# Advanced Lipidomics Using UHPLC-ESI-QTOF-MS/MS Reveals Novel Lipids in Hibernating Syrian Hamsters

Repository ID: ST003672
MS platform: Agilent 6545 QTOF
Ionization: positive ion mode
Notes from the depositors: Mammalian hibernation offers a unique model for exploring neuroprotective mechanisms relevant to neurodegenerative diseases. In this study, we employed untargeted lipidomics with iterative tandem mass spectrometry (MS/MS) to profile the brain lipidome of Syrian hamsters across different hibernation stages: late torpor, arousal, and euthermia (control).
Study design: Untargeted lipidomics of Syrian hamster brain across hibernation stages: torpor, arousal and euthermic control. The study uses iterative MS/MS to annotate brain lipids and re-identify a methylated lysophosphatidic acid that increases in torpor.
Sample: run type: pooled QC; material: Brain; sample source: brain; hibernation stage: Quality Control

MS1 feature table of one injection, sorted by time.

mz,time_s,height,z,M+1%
419.184,58,1.3e3,-,-
363.216,58,1.1e3,-,-
381.226,58,1.0e3,-,-
357.206,58,7.6e2,-,-
130.097,59,3.2e3,-,-
455.275,59,1.3e3,-,-
558.423,59,1.2e3,-,-
375.193,59,1.2e3,-,-
435.283,59,1.1e3,-,-
403.188,59,7.8e2,-,-
398.312,60,4.1e3,-,-
423.285,60,1.3e3,1,30
347.222,60,9.2e2,-,-
202.216,60,9.1e2,-,-
111.075,61,1.3e3,-,-
461.286,61,9.2e2,-,-
130.087,62,2.4e3,-,-
144.927,62,1.8e3,-,-
188.175,62,8.4e2,-,-
147.113,63,1.7e3,-,-
489.296,64,7.9e3,1,26
281.139,64,5.2e3,1,16
189.160,64,2.6e3,1,12
516.332,64,1.9e3,-,-
295.118,64,1.7e3,-,-
562.337,64,1.7e3,-,-
180.903,64,1.4e3,-,-
453.167,65,4.2e3,1,31
460.269,65,3.3e3,-,-
135.081,65,2.9e3,-,-
574.338,65,2.0e3,-,-
397.201,65,1.7e3,-,-
228.179,65,1.7e3,-,-
524.277,65,1.7e3,1,37
548.323,65,1.5e3,-,-
544.363,65,1.2e3,-,-
107.086,65,9.5e2,-,-
584.335,65,7.6e2,-,-
400.269,66,1.0e3,-,-
200.175,67,1.5e3,-,-
449.264,67,1.1e3,-,-
141.113,67,8.2e2,-,-
327.232,68,7.5e3,1,26
383.200,68,2.7e3,1,27
330.227,68,1.9e3,-,-
560.335,68,1.0e3,1,31
112.093,68,8.1e2,-,-
451.316,68,7.8e2,-,-
228.269,69,7.7e2,-,-
157.080,70,1.7e3,-,-
500.277,70,1.4e3,1,44
427.315,70,8.6e2,-,-
454.347,71,2.3e3,-,-
465.296,71,1.9e3,1,41
367.224,71,1.7e3,-,-
319.227,71,1.6e3,-,-
481.411,72,3.2e3,-,-
423.357,72,1.5e3,-,-
355.226,72,1.1e3,-,-
114.092,73,3.7e3,-,-
339.232,73,3.3e3,-,-
449.301,73,3.2e3,1,31
272.258,73,1.2e3,-,-
512.298,73,9.3e2,-,-
202.886,73,9.1e2,-,-
405.204,73,8.9e2,-,-
343.296,74,8.9e3,-,-
433.306,74,6.5e3,1,27
401.348,74,3.0e3,-,-
357.242,74,2.2e3,1,37
397.234,74,1.7e3,-,-
389.229,74,1.3e3,1,42
538.350,74,1.3e3,-,-
240.232,74,1.0e3,-,-
554.345,74,9.6e2,-,-
408.272,74,7.6e2,-,-
425.301,75,4.8e3,1,25
333.243,75,2.2e3,1,28
384.275,75,2.0e3,-,-
389.209,75,1.4e3,1,31
316.234,75,1.3e3,-,-
368.278,75,1.1e3,-,-
295.225,75,1.1e3,-,-
329.268,75,1.1e3,-,-
478.293,75,9.2e2,-,-
105.070,75,8.0e2,-,-
303.232,76,5.7e3,-,-
409.306,76,3.3e3,1,30
343.225,76,1.8e3,-,-
373.236,76,1.7e3,1,31
252.123,76,9.9e2,-,-
359.200,76,9.8e2,-,-
233.153,76,8.5e2,-,-
384.772,77,4.8e3,2,47
230.248,77,4.4e3,1,17
441.296,77,3.2e3,-,-
223.063,77,3.0e3,-,-
401.279,77,2.6e3,1,35
499.373,77,1.7e3,-,-
399.316,77,1.3e3,-,-
768.537,77,7.6e2,-,-
294.206,78,3.0e3,-,-
331.227,78,2.9e3,1,24
315.232,78,2.1e3,-,-
417.274,78,1.2e3,-,-
408.291,78,8.8e2,-,-
403.317,79,3.4e3,1,27
335.232,79,1.2e3,-,-
391.270,80,1.9e3,1,42
495.427,81,8.7e3,1,38
437.374,81,3.5e3,-,-
431.290,81,1.9e3,-,-
316.285,81,1.2e3,-,-
349.237,82,2.9e3,1,38
135.044,82,1.1e3,-,-
371.222,82,9.8e2,-,-
302.269,82,9.3e2,-,-
367.269,82,8.8e2,-,-
287.208,83,1.3e3,-,-
419.289,83,1.1e3,-,-
297.242,83,1.0e3,-,-
279.232,83,9.1e2,-,-
305.001,84,1.6e3,-,-
377.278,84,1.3e3,-,-
414.321,85,1.5e3,-,-
226.134,85,1.4e3,-,-
500.277,85,8.2e2,-,-
407.290,86,2.7e3,-,-
415.322,86,7.5e2,-,-
475.339,87,4.9e3,1,30
319.227,87,1.5e3,1,24
417.285,88,6.6e3,1,28
439.268,88,9.8e2,-,-
354.311,88,7.9e2,-,-
453.343,89,7.2e3,-,-
288.253,89,1.9e3,-,-
346.306,89,8.5e2,-,-
343.227,90,3.2e3,-,-
359.221,90,1.4e3,-,-
713.421,91,8.4e3,1,44
357.215,91,2.8e3,2,34
331.263,91,9.3e2,-,-
471.320,91,8.3e2,-,-
437.338,91,7.6e2,-,-
515.355,92,1.4e3,-,-
129.109,92,8.0e2,-,-
256.299,93,1.1e3,-,-
100.112,93,1.0e3,-,-
457.307,93,9.8e2,-,-
319.284,93,8.5e2,-,-
140.002,93,8.4e2,-,-
336.310,94,1.2e3,-,-
362.289,94,1.2e3,-,-
440.338,94,9.0e2,-,-
460.294,94,8.2e2,-,-
279.158,94,7.8e2,-,-
424.363,95,2.3e3,-,-
469.393,95,1.1e3,-,-
513.419,95,8.5e2,-,-
149.023,96,3.1e3,1,13
142.948,96,1.1e3,-,-
409.307,97,2.2e3,1,36
236.128,98,1.6e3,-,-
592.264,99,4.6e3,1,37
614.246,99,2.8e3,1,30
130.097,99,1.5e3,-,-
636.228,99,1.3e3,-,-
603.293,100,2.9e3,1,37
407.289,100,1.3e3,-,-
374.326,100,1.1e3,-,-
621.302,100,8.4e2,-,-
349.236,100,8.4e2,-,-
484.384,100,8.1e2,-,-
351.253,100,8.0e2,-,-
397.292,101,1.6e3,-,-
176.138,101,1.4e3,-,-
643.284,101,1.3e3,-,-
273.185,101,1.2e3,-,-
357.299,102,2.9e3,-,-
546.282,102,2.5e3,1,25
371.327,103,3.1e3,-,-
150.113,103,2.4e3,-,-
539.276,103,2.0e3,-,-
429.381,103,1.3e3,-,-
557.287,103,9.4e2,-,-
385.273,103,8.4e2,-,-
143.125,103,8.2e2,-,-
373.295,104,3.6e3,1,27
395.277,104,3.6e3,1,28
368.327,104,2.2e3,1,40
390.322,104,1.9e3,-,-
230.248,104,1.8e3,-,-
274.274,104,1.7e3,-,-
281.247,104,1.3e3,-,-
310.274,104,1.1e3,-,-
339.289,104,9.8e2,-,-
411.251,104,9.4e2,-,-
412.252,104,9.3e2,-,-
384.295,105,1.3e3,-,-
441.788,106,8.5e3,2,49
